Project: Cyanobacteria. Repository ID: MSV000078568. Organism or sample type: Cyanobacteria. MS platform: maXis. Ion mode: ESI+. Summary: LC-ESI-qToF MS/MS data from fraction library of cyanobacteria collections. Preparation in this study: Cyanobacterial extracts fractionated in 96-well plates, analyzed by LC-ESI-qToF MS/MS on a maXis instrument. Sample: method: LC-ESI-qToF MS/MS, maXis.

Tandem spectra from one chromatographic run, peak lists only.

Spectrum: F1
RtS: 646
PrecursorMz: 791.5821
x: [136.929, 226.949, 231.092, 243.943, 255.984, 320.885, 373.328, 388.859, 442.303, 443.177, 493.139, 497.304, 524.815, 535.286, 536.273, 623.419, 703.452, 721.520]
intensity: [0.44, 0.95, 0.36, 0.45, 0.41, 0.43, 0.38, 0.75, 0.45, 0.38, 0.42, 1.00, 0.52, 0.54, 0.42, 0.43, 0.37, 0.37]

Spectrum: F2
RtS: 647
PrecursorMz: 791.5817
x: [181.033, 226.948, 244.164, 261.218, 304.713, 309.929, 317.909, 400.698, 441.285, 475.333, 497.309, 498.318, 508.589, 535.293, 613.540, 617.718, 756.536, 788.581]
intensity: [0.30, 0.56, 0.25, 0.27, 0.29, 0.25, 0.31, 0.25, 0.44, 0.32, 1.00, 0.29, 0.39, 0.32, 0.26, 0.24, 0.28, 0.30]

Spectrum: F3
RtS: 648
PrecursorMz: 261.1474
x: [121.037, 173.106, 177.876, 180.944, 183.025, 188.980, 189.065, 235.901, 259.029, 259.105, 259.141, 259.163, 259.283]
intensity: [0.77, 0.73, 0.63, 0.75, 0.65, 0.83, 0.67, 1.00, 0.67, 0.87, 0.70, 0.72, 0.48]

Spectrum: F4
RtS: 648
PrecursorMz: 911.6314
x: [82.905, 158.961, 197.974, 226.948, 265.968, 294.933, 337.858, 362.929, 430.907, 494.566, 498.892, 498.938, 508.250, 531.102, 631.330, 702.847, 909.529, 909.636]
intensity: [0.23, 0.18, 0.18, 0.65, 0.23, 0.17, 0.18, 0.26, 0.17, 1.00, 0.17, 0.34, 0.18, 0.18, 0.21, 0.22, 0.27, 0.30]

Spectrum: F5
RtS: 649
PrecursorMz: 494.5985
x: [158.963, 199.122, 219.922, 226.952, 242.283, 362.924, 430.904, 447.773, 451.777, 452.486, 453.780, 454.784, 471.832, 474.766, 491.310, 491.386, 492.295, 492.551]
intensity: [0.24, 0.07, 0.07, 1.00, 0.10, 0.19, 0.07, 0.08, 0.08, 0.10, 0.13, 0.12, 0.08, 0.08, 0.09, 0.07, 0.11, 0.26]

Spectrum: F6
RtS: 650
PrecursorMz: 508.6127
x: [199.051, 219.049, 226.947, 228.021, 256.295, 270.981, 304.901, 306.890, 340.186, 358.271, 371.160, 440.159, 441.299, 442.302, 490.867, 505.346, 506.329, 506.467]
intensity: [0.18, 0.17, 0.46, 0.22, 0.18, 0.17, 0.17, 0.58, 0.19, 0.17, 0.20, 0.26, 0.68, 0.19, 0.19, 0.42, 1.00, 0.21]

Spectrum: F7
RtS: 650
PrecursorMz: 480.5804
x: [163.149, 166.052, 175.996, 206.044, 209.053, 228.263, 239.199, 376.204, 411.116, 413.277, 438.473, 441.297, 442.303, 477.305, 477.427, 478.330, 478.519]
intensity: [0.18, 0.14, 0.13, 0.37, 0.15, 0.14, 0.16, 0.16, 0.13, 0.14, 0.13, 1.00, 0.24, 0.14, 0.17, 0.22, 0.14]

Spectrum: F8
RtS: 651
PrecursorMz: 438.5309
x: [135.003, 167.038, 214.253, 242.280, 270.313, 338.821, 372.161, 373.168]
intensity: [0.67, 0.75, 0.82, 0.56, 1.00, 0.87, 0.91, 1.00]

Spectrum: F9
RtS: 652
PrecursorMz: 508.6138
x: [142.935, 181.161, 226.950, 228.019, 232.125, 263.145, 271.318, 284.293, 306.895, 374.880, 414.769, 429.892, 437.239, 439.157, 441.298, 505.525, 506.314, 506.563]
intensity: [0.39, 0.23, 0.39, 0.36, 0.43, 0.22, 0.35, 0.34, 0.41, 0.39, 0.29, 0.24, 0.23, 0.31, 1.00, 0.30, 0.55, 0.30]

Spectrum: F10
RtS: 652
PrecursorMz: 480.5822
x: [206.041, 226.948, 234.999, 238.208, 238.251, 238.955, 242.280, 256.310, 292.317, 341.971, 440.968, 441.294, 441.344, 442.298, 477.322, 478.314, 478.377]
intensity: [0.23, 0.23, 0.27, 0.29, 0.29, 0.29, 0.46, 0.25, 0.23, 0.29, 0.23, 1.00, 0.31, 0.28, 0.28, 0.25, 0.22]

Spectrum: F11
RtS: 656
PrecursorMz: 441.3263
x: [158.960, 215.100, 226.952, 270.151, 306.876, 306.915, 315.177, 371.163, 372.164, 390.180, 406.220, 438.232, 438.501, 438.762, 439.137, 439.198, 439.231, 439.506]
intensity: [0.08, 0.08, 0.08, 0.07, 0.06, 0.08, 0.07, 0.12, 0.07, 0.08, 0.14, 0.26, 1.00, 0.09, 0.08, 0.09, 0.11, 0.78]

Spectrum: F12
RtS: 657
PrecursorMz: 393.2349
x: [90.979, 158.965, 159.965, 226.957, 275.126, 277.004, 346.786, 391.217, 391.246]
intensity: [0.78, 0.66, 0.88, 0.75, 0.63, 1.00, 0.71, 0.41, 0.64]

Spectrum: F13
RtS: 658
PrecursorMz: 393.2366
x: [158.969, 226.947, 243.943, 269.063, 282.829, 305.164, 325.056, 351.014, 369.045]
intensity: [0.48, 1.00, 0.42, 0.51, 0.71, 0.75, 0.42, 0.43, 0.45]

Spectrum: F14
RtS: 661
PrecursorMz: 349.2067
x: [146.965, 347.264, 347.309, 347.354]
intensity: [0.98, 0.57, 1.00, 0.80]

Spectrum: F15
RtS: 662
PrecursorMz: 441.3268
x: [107.081, 172.006, 265.148, 269.211, 270.319, 286.315, 287.137, 371.159, 372.180, 373.183, 401.180, 401.360, 406.716, 438.214, 438.243, 438.500, 439.273, 439.507]
intensity: [0.13, 0.14, 0.12, 0.12, 0.14, 0.13, 0.14, 0.12, 0.19, 0.16, 0.12, 0.14, 0.14, 0.12, 0.23, 1.00, 0.13, 0.46]

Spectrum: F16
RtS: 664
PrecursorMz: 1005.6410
x: [158.965, 226.950, 265.961, 267.043, 332.890, 349.208, 362.928, 426.823, 430.900, 660.354, 670.376, 798.785, 935.489, 937.588, 938.194, 938.597, 939.586, 959.572]
intensity: [0.12, 0.38, 0.09, 0.12, 0.11, 0.10, 0.17, 0.10, 0.11, 0.13, 0.10, 0.14, 0.12, 1.00, 0.15, 0.35, 0.23, 0.13]

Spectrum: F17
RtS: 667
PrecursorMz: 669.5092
x: [158.961, 226.947, 264.971, 265.958, 271.150, 273.225, 283.264, 312.308, 362.923, 430.912, 431.917, 623.328, 644.423, 665.556, 666.555, 666.987, 667.384, 667.476]
intensity: [0.60, 1.00, 0.25, 0.36, 0.28, 0.32, 0.38, 0.30, 0.36, 0.62, 0.28, 0.26, 0.27, 0.27, 0.43, 0.48, 0.28, 0.47]

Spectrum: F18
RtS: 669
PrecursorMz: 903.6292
x: [147.119, 226.949, 294.928, 362.926, 430.910, 546.251, 554.385, 566.890, 575.252, 603.073, 631.864, 634.882, 661.291, 702.858, 770.843, 838.833, 869.567, 892.545]
intensity: [0.11, 1.00, 0.11, 0.18, 0.28, 0.09, 0.09, 0.09, 0.10, 0.09, 0.09, 0.19, 0.13, 0.15, 0.18, 0.14, 0.09, 0.09]

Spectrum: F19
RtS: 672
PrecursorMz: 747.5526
x: [111.044, 127.039, 129.988, 185.041, 200.951, 209.038, 216.932, 226.983, 256.973, 320.864, 335.247, 469.276, 519.294, 520.290, 544.904, 572.213, 613.963, 743.643]
intensity: [0.39, 0.34, 0.39, 0.35, 0.59, 0.33, 0.34, 0.35, 0.37, 0.64, 0.36, 1.00, 0.61, 0.40, 0.35, 0.35, 0.34, 0.33]

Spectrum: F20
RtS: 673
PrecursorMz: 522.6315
x: [142.942, 184.889, 256.309, 257.151, 270.277, 270.314, 273.324, 299.117, 320.863, 352.810, 388.853, 397.266, 410.299, 422.675, 446.510, 519.324, 519.828, 520.578]
intensity: [0.39, 0.53, 0.35, 0.32, 0.63, 0.55, 0.36, 0.39, 0.34, 0.42, 1.00, 0.37, 0.37, 0.51, 0.32, 0.31, 0.32, 0.71]

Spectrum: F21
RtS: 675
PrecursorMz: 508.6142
x: [158.958, 243.949, 256.255, 270.093, 306.902, 371.157, 373.194, 378.387, 438.245, 439.149, 441.296, 443.768, 463.375, 474.287, 479.533, 505.348, 506.341, 506.563]
intensity: [0.61, 0.72, 0.69, 0.72, 0.80, 0.96, 0.90, 0.59, 0.66, 0.62, 0.75, 0.75, 0.62, 0.65, 0.62, 1.00, 0.68, 0.61]

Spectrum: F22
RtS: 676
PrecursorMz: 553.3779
x: [206.167, 226.957, 284.803, 352.899, 441.216, 442.218, 443.218, 455.295, 493.872, 497.276, 498.279, 499.301, 504.276, 550.355, 550.544, 550.628, 551.353, 551.698]
intensity: [0.06, 0.08, 0.05, 0.05, 0.12, 0.04, 0.08, 0.04, 0.04, 1.00, 0.27, 0.06, 0.04, 0.05, 0.05, 0.15, 0.27, 0.06]

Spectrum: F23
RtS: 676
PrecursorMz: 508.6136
x: [94.063, 180.957, 230.934, 235.124, 270.318, 284.297, 301.006, 371.159, 437.242, 438.249, 441.305, 469.324, 470.345, 504.839, 505.302, 505.422, 506.321, 506.455]
intensity: [0.83, 0.64, 0.59, 0.58, 0.56, 0.96, 0.62, 0.73, 0.83, 1.00, 0.86, 0.55, 0.73, 0.60, 0.58, 0.74, 0.60, 0.62]

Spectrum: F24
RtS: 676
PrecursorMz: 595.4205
x: [158.964, 164.922, 184.886, 226.955, 320.864, 344.322, 362.928, 436.194, 441.221, 497.279, 498.280, 499.275, 524.826, 526.291, 553.340, 555.482, 570.846, 593.372]
intensity: [0.12, 0.11, 0.13, 0.21, 0.12, 0.12, 0.14, 0.10, 0.28, 1.00, 0.43, 0.18, 0.10, 0.17, 0.22, 0.11, 0.12, 0.15]

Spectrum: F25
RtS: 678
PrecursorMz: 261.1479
x: [79.895, 180.981, 214.095, 222.858, 234.118, 237.096, 246.179, 259.115, 259.281]
intensity: [1.00, 0.81, 0.91, 0.74, 0.91, 0.70, 0.80, 0.68, 0.78]

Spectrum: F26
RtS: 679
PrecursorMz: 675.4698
x: [119.085, 158.964, 188.039, 194.886, 222.068, 226.946, 265.966, 383.221, 402.155, 430.914, 469.919, 495.235, 558.389, 607.870, 640.946, 671.974, 672.953, 673.311]
intensity: [0.65, 0.64, 0.73, 0.67, 0.60, 0.61, 0.81, 0.68, 0.61, 0.64, 1.00, 0.61, 0.65, 0.61, 0.63, 0.61, 0.61, 0.65]

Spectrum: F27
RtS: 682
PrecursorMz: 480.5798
x: [107.965, 158.961, 180.813, 226.952, 235.201, 242.934, 243.940, 291.232, 311.922, 342.866, 348.164, 441.287, 442.296, 457.317, 477.363, 477.459, 478.149, 478.240]
intensity: [0.42, 0.71, 0.45, 1.00, 0.38, 0.43, 0.39, 0.38, 0.39, 0.50, 0.49, 0.85, 0.69, 0.39, 0.56, 0.40, 0.39, 0.55]

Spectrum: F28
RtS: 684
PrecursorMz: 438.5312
x: [129.981, 134.996, 146.999, 151.029, 174.105, 221.129, 241.839, 284.287, 300.981, 302.977, 358.940, 369.986, 371.160, 372.167, 372.886, 390.173, 418.088, 423.334]
intensity: [0.55, 0.58, 0.55, 0.65, 0.54, 0.54, 0.70, 0.86, 0.66, 0.50, 0.54, 0.57, 1.00, 0.70, 0.51, 0.51, 0.53, 0.57]

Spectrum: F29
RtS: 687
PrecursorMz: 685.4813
x: [158.960, 172.965, 235.124, 243.179, 252.879, 315.107, 363.936, 463.281, 485.355, 494.585, 550.858, 582.350, 593.057, 614.343, 653.861, 682.479, 682.667, 683.435]
intensity: [0.12, 0.16, 0.12, 0.17, 0.12, 0.13, 0.16, 0.11, 0.12, 0.11, 0.12, 0.12, 0.13, 0.12, 0.14, 0.11, 0.12, 1.00]

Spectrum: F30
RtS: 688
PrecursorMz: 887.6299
x: [47.035, 106.949, 189.030, 226.953, 362.927, 430.922, 442.299, 469.286, 540.895, 631.319, 632.348, 660.359, 752.487, 765.361, 827.541, 884.514, 885.571, 885.695]
intensity: [0.49, 0.40, 0.43, 1.00, 0.75, 0.41, 0.45, 0.42, 0.71, 0.85, 0.79, 0.48, 0.41, 0.40, 0.51, 0.41, 0.77, 0.41]

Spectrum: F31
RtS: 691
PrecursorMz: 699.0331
x: [158.965, 226.950, 231.195, 263.130, 264.276, 312.299, 362.927, 430.913, 498.893, 543.378, 566.891, 642.770, 669.468, 695.731, 697.112, 697.404, 697.437, 697.521]
intensity: [0.21, 1.00, 0.10, 0.10, 0.09, 0.09, 0.14, 0.33, 0.13, 0.10, 0.35, 0.09, 0.10, 0.11, 0.09, 0.12, 0.12, 0.11]

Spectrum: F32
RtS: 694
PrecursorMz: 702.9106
x: [158.967, 226.949, 257.091, 362.926, 363.927, 430.914, 431.916, 432.912, 498.902, 566.883, 634.870, 659.283, 698.984, 699.082, 699.496, 699.999, 700.462, 701.402]
intensity: [0.12, 0.53, 0.07, 0.41, 0.07, 1.00, 0.09, 0.13, 0.13, 0.33, 0.07, 0.07, 0.43, 0.06, 0.23, 0.22, 0.13, 0.07]

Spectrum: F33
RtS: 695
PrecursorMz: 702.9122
x: [158.962, 226.949, 227.954, 294.935, 362.924, 401.942, 430.911, 431.917, 498.901, 499.911, 566.890, 698.490, 698.991, 699.386, 699.489, 699.635, 699.991, 701.391]
intensity: [0.20, 0.93, 0.08, 0.08, 0.37, 0.06, 1.00, 0.06, 0.21, 0.08, 0.42, 0.15, 0.40, 0.07, 0.41, 0.06, 0.33, 0.19]

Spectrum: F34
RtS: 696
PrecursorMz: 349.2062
x: [108.077, 318.839, 347.259]
intensity: [1.00, 0.88, 0.67]

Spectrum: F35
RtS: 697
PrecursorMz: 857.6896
x: [122.092, 148.928, 158.964, 178.918, 226.951, 229.968, 249.005, 297.185, 415.034, 430.905, 440.997, 441.294, 494.556, 514.853, 555.535, 583.883, 785.554, 854.397]
intensity: [0.49, 0.51, 0.80, 0.53, 1.00, 0.68, 0.51, 0.50, 0.50, 0.65, 0.54, 0.65, 0.89, 0.60, 0.51, 0.82, 0.53, 0.54]

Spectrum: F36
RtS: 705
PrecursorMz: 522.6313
x: [115.110, 184.886, 226.956, 254.278, 268.310, 270.311, 271.321, 320.867, 328.839, 345.429, 388.853, 455.314, 464.495, 519.329, 520.318, 520.512, 520.577, 520.837]
intensity: [0.32, 0.44, 0.53, 0.43, 0.39, 0.95, 0.42, 0.36, 0.34, 0.37, 0.42, 0.45, 0.41, 0.59, 0.74, 0.39, 1.00, 0.41]

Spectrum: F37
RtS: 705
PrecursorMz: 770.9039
x: [158.963, 161.018, 216.918, 226.950, 227.957, 294.936, 296.936, 358.041, 362.924, 388.854, 430.909, 496.930, 498.896, 566.889, 631.467, 634.869, 699.463, 767.545]
intensity: [0.34, 0.09, 0.18, 1.00, 0.12, 0.08, 0.09, 0.10, 0.26, 0.09, 0.24, 0.10, 0.45, 0.26, 0.09, 0.20, 0.09, 0.15]

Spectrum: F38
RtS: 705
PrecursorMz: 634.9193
x: [90.975, 158.961, 199.096, 226.949, 351.119, 359.179, 360.958, 362.922, 363.934, 430.912, 431.912, 524.824, 609.726, 631.448, 632.095, 632.422, 633.113, 633.415]
intensity: [0.09, 0.46, 0.09, 0.76, 0.12, 0.09, 0.12, 1.00, 0.14, 0.37, 0.15, 0.10, 0.10, 0.15, 0.11, 0.13, 0.12, 0.23]

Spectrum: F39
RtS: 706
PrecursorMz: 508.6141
x: [133.033, 198.220, 226.944, 256.300, 257.266, 270.308, 283.314, 371.159, 373.120, 373.155, 423.162, 426.962, 438.259, 441.296, 474.794, 490.464, 506.518, 506.562]
intensity: [0.53, 0.42, 0.78, 0.39, 0.46, 0.82, 0.40, 0.77, 0.42, 0.47, 0.45, 0.45, 0.51, 0.47, 0.45, 0.41, 0.73, 1.00]

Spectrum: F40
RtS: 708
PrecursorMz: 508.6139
x: [100.119, 121.070, 171.067, 220.092, 256.266, 296.339, 331.182, 372.891, 375.146, 433.270, 439.148, 439.264, 441.295, 473.312, 483.731, 505.332, 506.562, 506.980]
intensity: [0.51, 0.51, 0.50, 0.48, 1.00, 0.48, 0.49, 0.60, 0.57, 0.51, 0.56, 0.50, 0.60, 0.50, 0.58, 0.51, 0.78, 0.50]

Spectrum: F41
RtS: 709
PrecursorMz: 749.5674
x: [158.964, 211.202, 216.923, 226.952, 430.911, 469.279, 470.286, 498.900, 521.306, 610.926, 634.877, 709.381, 710.384, 711.380, 712.394, 745.850, 746.847, 747.842]
intensity: [0.29, 0.16, 0.16, 0.36, 0.16, 0.36, 0.16, 0.26, 0.43, 0.18, 0.23, 1.00, 0.49, 0.35, 0.20, 0.19, 0.59, 0.46]

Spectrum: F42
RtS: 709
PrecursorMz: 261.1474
x: [173.108, 182.928, 187.056, 248.129, 259.105, 259.214]
intensity: [0.80, 0.73, 0.63, 0.81, 0.88, 1.00]

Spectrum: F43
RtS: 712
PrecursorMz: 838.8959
x: [129.861, 158.963, 226.950, 227.950, 270.993, 362.932, 364.920, 430.911, 465.392, 494.568, 566.892, 634.876, 639.036, 702.869, 771.493, 798.516, 835.604, 836.677]
intensity: [0.10, 0.39, 1.00, 0.09, 0.09, 0.10, 0.15, 0.20, 0.11, 0.10, 0.46, 0.14, 0.11, 0.24, 0.10, 0.09, 0.09, 0.10]

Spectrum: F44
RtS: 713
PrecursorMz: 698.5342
x: [156.043, 158.968, 226.950, 311.294, 346.977, 357.089, 430.913, 566.886, 627.337, 630.422, 634.860, 664.435, 695.431, 695.605, 695.959, 696.006, 696.654, 696.739]
intensity: [0.10, 0.09, 1.00, 0.09, 0.11, 0.09, 0.24, 0.26, 0.08, 0.09, 0.09, 0.08, 0.11, 0.08, 0.11, 0.10, 0.11, 0.09]

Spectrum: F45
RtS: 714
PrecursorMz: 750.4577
x: [158.962, 226.946, 362.922, 430.902, 494.579, 669.461, 693.349, 709.379, 709.470, 710.385, 711.379, 712.380, 713.382, 746.847, 747.544, 747.854, 748.869]
intensity: [0.03, 0.08, 0.03, 0.04, 0.02, 0.03, 0.04, 1.00, 0.04, 0.47, 0.51, 0.22, 0.05, 0.05, 0.02, 0.05, 0.02]

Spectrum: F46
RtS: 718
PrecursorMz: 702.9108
x: [158.961, 226.949, 227.952, 250.115, 300.969, 345.158, 362.927, 401.222, 425.347, 430.914, 431.909, 498.901, 566.890, 573.341, 574.352, 698.985, 700.443, 701.393]
intensity: [0.25, 1.00, 0.13, 0.11, 0.11, 0.17, 0.43, 0.15, 0.11, 1.00, 0.22, 0.28, 0.15, 0.12, 0.12, 0.12, 0.12, 0.19]

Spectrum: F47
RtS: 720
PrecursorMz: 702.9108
x: [83.917, 107.039, 158.961, 226.950, 289.093, 308.990, 320.091, 361.132, 362.135, 362.929, 430.914, 431.909, 498.898, 518.572, 566.876, 670.661, 700.556, 700.984]
intensity: [0.11, 0.11, 0.23, 0.88, 0.14, 0.10, 0.10, 0.12, 0.14, 0.46, 1.00, 0.20, 0.31, 0.10, 0.17, 0.10, 0.17, 0.13]

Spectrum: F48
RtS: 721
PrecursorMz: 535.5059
x: [157.179, 226.949, 256.266, 271.082, 284.298, 293.823, 340.365, 362.925, 371.164, 400.949, 435.257, 447.791, 498.267, 523.540, 532.352, 532.552, 532.857, 533.357]
intensity: [0.46, 0.47, 0.52, 0.49, 0.93, 0.86, 0.48, 0.62, 0.52, 0.47, 0.54, 0.68, 0.56, 0.59, 0.46, 0.46, 1.00, 0.91]

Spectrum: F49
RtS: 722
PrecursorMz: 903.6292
x: [146.120, 226.950, 227.966, 315.197, 362.926, 430.915, 492.256, 498.896, 547.277, 556.221, 566.884, 592.298, 634.868, 702.864, 770.856, 771.860, 837.468, 901.581]
intensity: [0.14, 1.00, 0.12, 0.11, 0.47, 0.16, 0.16, 0.33, 0.13, 0.14, 0.33, 0.11, 0.18, 0.22, 0.29, 0.12, 0.14, 0.15]

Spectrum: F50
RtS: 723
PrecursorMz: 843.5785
x: [200.963, 226.954, 240.240, 362.940, 378.908, 497.306, 498.315, 519.291, 611.301, 617.077, 701.188, 775.538, 776.538, 777.540, 778.544, 840.526, 841.658, 843.585]
intensity: [0.07, 0.09, 0.06, 0.06, 0.07, 0.27, 0.11, 0.23, 0.06, 0.08, 0.06, 1.00, 0.62, 0.33, 0.11, 0.13, 0.07, 0.16]

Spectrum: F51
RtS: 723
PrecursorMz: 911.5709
x: [158.962, 161.096, 226.951, 228.947, 232.988, 253.064, 301.166, 362.926, 495.566, 497.316, 519.282, 520.299, 754.411, 775.534, 776.542, 777.539, 839.515, 909.646]
intensity: [0.14, 0.11, 0.19, 0.11, 0.10, 0.10, 0.11, 0.17, 0.16, 0.12, 0.15, 0.13, 0.10, 1.00, 0.75, 0.22, 0.10, 0.13]

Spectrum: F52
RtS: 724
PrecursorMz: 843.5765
x: [226.952, 228.960, 241.062, 302.177, 308.942, 339.110, 362.923, 394.791, 430.919, 497.308, 498.309, 519.297, 520.292, 775.532, 776.535, 777.542, 797.504, 797.594]
intensity: [0.16, 0.07, 0.06, 0.07, 0.08, 0.07, 0.08, 0.07, 0.11, 0.09, 0.10, 0.11, 0.11, 1.00, 0.57, 0.18, 0.13, 0.08]

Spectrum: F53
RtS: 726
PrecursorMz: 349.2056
x: [139.948, 149.026, 158.963, 213.007, 218.177, 226.948, 272.975, 277.181, 282.004, 310.802, 313.953, 339.161, 345.138, 345.169, 346.149, 347.123, 347.173, 347.251]
intensity: [0.26, 0.24, 0.22, 0.26, 0.25, 1.00, 0.23, 0.22, 0.26, 0.25, 0.22, 0.24, 0.25, 0.25, 0.51, 0.34, 0.71, 0.64]

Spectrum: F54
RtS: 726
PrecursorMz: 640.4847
x: [158.968, 209.084, 242.283, 283.271, 301.182, 311.293, 442.306, 493.117, 497.283, 498.902, 502.433, 521.595, 550.601, 569.310, 585.366, 637.405, 637.500, 638.588]
intensity: [0.58, 0.39, 0.40, 0.44, 0.38, 0.79, 0.40, 0.38, 0.53, 0.39, 0.40, 0.43, 0.40, 0.55, 0.38, 0.45, 1.00, 0.64]

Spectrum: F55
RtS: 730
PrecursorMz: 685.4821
x: [226.950, 665.460, 682.528, 683.432]
intensity: [0.20, 0.22, 0.18, 1.00]

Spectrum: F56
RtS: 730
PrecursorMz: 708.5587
x: [327.076, 383.136, 439.201, 440.201, 495.265, 495.332, 496.265, 497.271, 551.325, 552.330, 607.389, 608.391, 609.387, 663.452, 664.458, 665.461, 705.140, 706.456]
intensity: [0.05, 0.07, 0.31, 0.08, 1.00, 0.05, 0.35, 0.11, 0.56, 0.29, 0.18, 0.09, 0.06, 0.59, 0.22, 0.10, 0.05, 0.07]

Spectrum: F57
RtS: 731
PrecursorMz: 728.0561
x: [685.435, 686.437, 687.438]
intensity: [1.00, 0.46, 0.12]

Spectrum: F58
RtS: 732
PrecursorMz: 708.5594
x: [226.953, 363.177, 439.200, 440.201, 495.263, 496.267, 497.267, 551.325, 552.328, 553.331, 607.387, 608.386, 663.452, 664.452, 665.455, 705.414]
intensity: [0.03, 0.03, 0.27, 0.07, 1.00, 0.33, 0.08, 0.49, 0.17, 0.05, 0.18, 0.12, 0.75, 0.29, 0.07, 0.02]

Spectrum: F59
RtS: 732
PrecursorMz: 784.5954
x: [65.040, 118.088, 118.120, 121.085, 122.094, 122.980, 123.095, 124.086, 125.104, 158.963, 175.953, 226.950, 238.984, 618.414, 651.409, 664.452, 685.173, 685.435]
intensity: [0.03, 0.04, 0.05, 0.04, 1.00, 0.03, 0.13, 0.03, 0.04, 0.07, 0.03, 0.11, 0.04, 0.04, 0.04, 0.04, 0.03, 0.06]

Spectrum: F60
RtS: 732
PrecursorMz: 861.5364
x: [201.070, 203.077, 226.947, 249.148, 270.982, 325.202, 362.914, 430.915, 472.899, 583.245, 584.248, 605.230, 607.241, 624.844, 626.850, 660.794, 728.753, 859.541]
intensity: [1.00, 0.27, 0.73, 0.34, 0.34, 0.39, 0.60, 0.27, 0.30, 0.85, 0.32, 0.52, 0.43, 0.35, 0.28, 0.45, 0.29, 0.76]

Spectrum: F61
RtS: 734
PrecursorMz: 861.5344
x: [196.144, 196.166, 199.128, 201.070, 226.971, 270.980, 320.874, 362.931, 430.909, 517.435, 583.250, 584.274, 585.248, 607.248, 685.433, 686.438, 753.675, 859.534]
intensity: [0.24, 0.37, 0.24, 1.00, 0.26, 0.36, 0.23, 0.31, 0.26, 0.24, 0.61, 0.31, 0.37, 0.57, 0.59, 0.28, 0.33, 0.43]

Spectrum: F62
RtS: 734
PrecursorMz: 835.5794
x: [158.964, 171.059, 173.076, 175.124, 226.951, 281.118, 292.961, 294.937, 301.213, 362.926, 430.909, 508.366, 566.887, 613.482, 634.878, 685.463, 702.867, 770.848]
intensity: [0.09, 0.08, 1.00, 0.09, 0.62, 0.08, 0.07, 0.10, 0.07, 0.15, 0.13, 0.08, 0.35, 0.10, 0.10, 0.08, 0.21, 0.16]

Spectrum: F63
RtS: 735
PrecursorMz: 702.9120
x: [158.961, 189.161, 226.951, 362.927, 371.156, 401.934, 430.916, 431.930, 432.908, 439.205, 495.265, 498.908, 551.327, 566.884, 607.387, 634.895, 663.452, 701.404]
intensity: [0.36, 0.08, 0.55, 0.22, 0.08, 0.09, 1.00, 0.08, 0.09, 0.33, 0.92, 0.24, 0.57, 0.21, 0.38, 0.08, 0.59, 0.35]

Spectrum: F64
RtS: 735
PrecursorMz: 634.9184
x: [60.942, 90.976, 156.987, 158.962, 172.978, 226.951, 228.955, 362.925, 363.931, 430.909, 498.895, 498.942, 508.596, 510.554, 570.226, 580.835, 632.883, 633.413]
intensity: [0.10, 0.09, 0.09, 0.42, 0.09, 0.70, 0.10, 1.00, 0.14, 0.94, 0.15, 0.13, 0.08, 0.08, 0.08, 0.09, 0.10, 0.13]

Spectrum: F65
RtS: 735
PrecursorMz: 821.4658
x: [135.086, 156.133, 157.082, 161.103, 162.118, 163.118, 226.945, 232.918, 362.934, 393.128, 488.374, 525.814, 685.441, 686.440, 687.446, 702.847, 818.568, 819.457]
intensity: [0.07, 0.09, 0.13, 0.14, 0.08, 0.14, 0.19, 0.08, 0.14, 0.07, 0.08, 0.07, 1.00, 0.32, 0.13, 0.07, 0.10, 0.07]

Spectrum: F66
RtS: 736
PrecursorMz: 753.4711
x: [226.947, 362.926, 419.747, 430.907, 590.522, 685.432, 686.435, 687.438, 693.345, 695.340, 696.340, 697.357, 709.376, 710.377, 711.374, 712.374, 713.390, 751.424]
intensity: [0.14, 0.09, 0.11, 0.10, 0.08, 0.83, 0.42, 0.26, 0.11, 0.15, 0.08, 0.08, 0.92, 0.60, 1.00, 0.32, 0.17, 0.09]

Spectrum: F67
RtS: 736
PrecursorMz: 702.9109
x: [158.962, 226.949, 362.922, 383.138, 430.912, 431.910, 439.201, 495.260, 498.900, 551.323, 566.890, 607.390, 639.410, 643.496, 663.450, 699.479, 700.626, 701.404]
intensity: [0.25, 0.48, 0.18, 0.09, 0.62, 0.08, 0.34, 1.00, 0.19, 0.23, 0.15, 0.15, 0.09, 0.09, 0.85, 0.12, 0.07, 0.34]

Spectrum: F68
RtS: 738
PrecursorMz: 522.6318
x: [268.294, 270.312, 271.267, 273.185, 298.352, 317.896, 318.869, 320.856, 330.842, 371.372, 387.240, 388.846, 503.029, 515.000, 517.514, 519.272, 519.326, 520.573]
intensity: [0.67, 1.00, 0.26, 0.30, 0.30, 0.30, 0.28, 0.27, 0.33, 0.27, 0.30, 0.34, 0.31, 0.30, 0.30, 0.28, 0.28, 0.87]

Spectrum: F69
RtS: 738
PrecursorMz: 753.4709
x: [158.960, 226.946, 323.102, 397.240, 430.912, 683.426, 685.431, 686.436, 687.436, 693.349, 709.178, 709.372, 710.376, 710.442, 711.374, 712.371, 728.462, 749.490]
intensity: [0.18, 0.12, 0.10, 0.10, 0.15, 0.11, 0.80, 0.37, 0.21, 0.17, 0.10, 1.00, 0.48, 0.23, 0.76, 0.39, 0.12, 0.10]

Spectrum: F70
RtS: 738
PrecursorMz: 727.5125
x: [685.432, 686.436, 687.439, 688.442]
intensity: [1.00, 0.49, 0.11, 0.02]

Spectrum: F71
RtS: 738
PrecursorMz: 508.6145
x: [226.954, 233.089, 256.291, 265.953, 270.309, 286.984, 371.167, 381.190, 394.152, 417.212, 421.206, 439.149, 449.267, 465.535, 505.279, 505.350, 506.870, 506.906]
intensity: [0.63, 0.80, 0.67, 0.70, 0.75, 0.68, 0.87, 0.72, 0.73, 0.90, 0.80, 1.00, 0.78, 0.70, 0.63, 0.88, 0.83, 0.70]

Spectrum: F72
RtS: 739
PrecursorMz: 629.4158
x: [158.968, 181.075, 218.930, 225.032, 226.949, 289.035, 352.899, 422.876, 430.357, 430.914, 497.439, 559.293, 571.475, 573.541, 605.402, 625.930, 627.363, 627.440]
intensity: [0.50, 0.49, 0.59, 0.56, 0.85, 0.66, 0.52, 0.48, 0.48, 0.87, 0.59, 0.50, 0.54, 0.56, 0.55, 1.00, 0.63, 0.51]

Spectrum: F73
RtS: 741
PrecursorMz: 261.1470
x: [178.991, 187.055, 188.985, 189.932, 259.091, 259.149, 259.277]
intensity: [0.93, 0.86, 0.84, 0.98, 0.72, 1.00, 0.95]

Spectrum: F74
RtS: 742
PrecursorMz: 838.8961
x: [136.040, 158.962, 212.983, 226.950, 362.922, 430.911, 430.964, 467.268, 493.757, 498.903, 519.922, 566.890, 582.344, 589.880, 634.877, 702.867, 835.578, 836.581]
intensity: [0.08, 0.28, 0.09, 1.00, 0.35, 0.28, 0.08, 0.08, 0.08, 0.11, 0.09, 0.38, 0.08, 0.08, 0.24, 0.49, 0.11, 0.16]
